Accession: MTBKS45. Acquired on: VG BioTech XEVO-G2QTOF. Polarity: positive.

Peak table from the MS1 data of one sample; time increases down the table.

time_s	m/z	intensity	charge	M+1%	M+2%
661	113.107	5.8e2	-	-	-
661	422.355	5.5e2	-	-	-
661	136.022	5.2e2	-	-	-
661	378.360	4.7e2	-	-	-
661	658.508	5.7e2	1	44	-
661	333.300	8.1e2	-	-	-
661	391.288	5.8e2	-	-	-
661	183.150	3.6e2	-	-	-
661	110.020	4.2e2	-	-	-
661	103.130	3.7e2	-	-	-
661	380.334	4.4e2	-	-	-
662	466.381	5.0e2	-	-	-
662	598.483	4.1e2	-	-	-
662	289.253	3.8e2	-	-	-
662	702.533	3.4e2	-	-	-
662	251.186	5.8e2	-	-	-
662	424.365	4.4e2	-	-	-
662	142.098	3.7e2	-	-	-
662	133.083	5.5e2	-	-	-
662	191.180	5.1e2	-	-	-
662	601.413	5.0e2	-	-	-
662	130.160	4.6e2	-	-	-
662	337.275	4.4e2	-	-	-
662	509.403	3.4e2	-	-	-
662	631.379	3.7e2	-	-	-
662	187.128	6.9e2	-	-	-
662	436.289	5.4e2	-	-	-
662	237.149	4.1e2	-	-	-
662	125.061	6.2e2	-	-	-
662	378.331	4.9e2	-	-	-
662	235.167	4.0e2	-	-	-
662	407.258	7.2e2	-	-	-
662	417.279	5.6e2	-	-	-
662	341.213	5.2e2	1	36	-
663	598.490	7.2e2	-	-	-
663	663.419	5.1e2	-	-	-
663	423.392	5.1e2	-	-	-
663	88.077	3.8e2	-	-	-
663	316.203	5.7e2	-	-	-
663	289.177	5.2e2	-	-	-
663	103.133	3.9e2	-	-	-
663	197.117	3.7e2	-	-	-
663	190.958	8.4e2	-	-	-
663	658.509	6.4e2	-	-	-
663	663.433	3.9e2	1	51	-
663	383.254	3.7e2	-	-	-
663	597.394	8.6e2	-	-	-
663	182.127	7.1e2	-	-	-
663	587.411	6.7e2	1	44	-
663	182.189	6.2e2	-	-	-
663	299.200	5.8e2	-	-	-
663	317.213	5.7e2	-	-	-
663	509.407	5.4e2	-	-	-
663	643.402	4.9e2	-	-	-
663	395.258	3.4e2	-	-	-
663	633.416	8.1e2	1	49	-
663	631.400	8.0e2	1	50	-
663	649.411	4.4e2	-	-	-
663	397.239	4.0e2	-	-	-
663	647.395	3.5e2	1	58	-
663	571.467	4.9e2	-	-	-
663	319.289	3.5e2	-	-	-
663	289.181	7.0e2	-	-	-
663	233.154	6.7e2	-	-	-
663	555.466	6.0e2	-	-	-
663	237.152	3.9e2	-	-	-
663	496.420	6.8e2	1	27	-
663	436.297	4.3e2	-	-	-
663	613.388	3.8e2	-	-	-
663	391.280	3.6e2	-	-	-
664	250.155	4.9e2	-	-	-
664	179.065	3.9e2	-	-	-
664	249.150	3.8e2	-	-	-
664	597.394	7.8e2	-	-	-
664	300.288	4.1e2	-	-	-
664	632.397	3.5e2	-	-	-
664	423.381	5.8e2	-	-	-
664	382.246	7.3e2	-	-	-
664	527.436	6.8e2	-	-	-
664	195.123	4.4e2	-	-	-
664	378.358	6.9e2	-	-	-
664	483.403	4.3e2	1	37	-
664	103.956	3.9e2	-	-	-
664	316.200	5.7e2	-	-	-
665	187.127	5.7e2	-	-	-
665	142.099	4.1e2	-	-	-
665	631.394	4.6e2	-	-	-
665	342.300	3.8e2	1	36	-
665	174.127	6.6e2	-	-	-
665	394.353	5.1e2	-	-	-
665	251.187	6.2e2	-	-	-
665	598.482	5.8e2	-	-	-
665	555.471	5.1e2	-	-	-
665	406.297	7.0e2	-	-	-
665	571.460	4.4e2	-	-	-
665	151.099	3.4e2	-	-	-
665	378.326	5.2e2	-	-	-
665	423.396	4.5e2	-	-	-
665	496.423	3.5e2	-	-	-
665	361.236	8.0e2	-	-	-
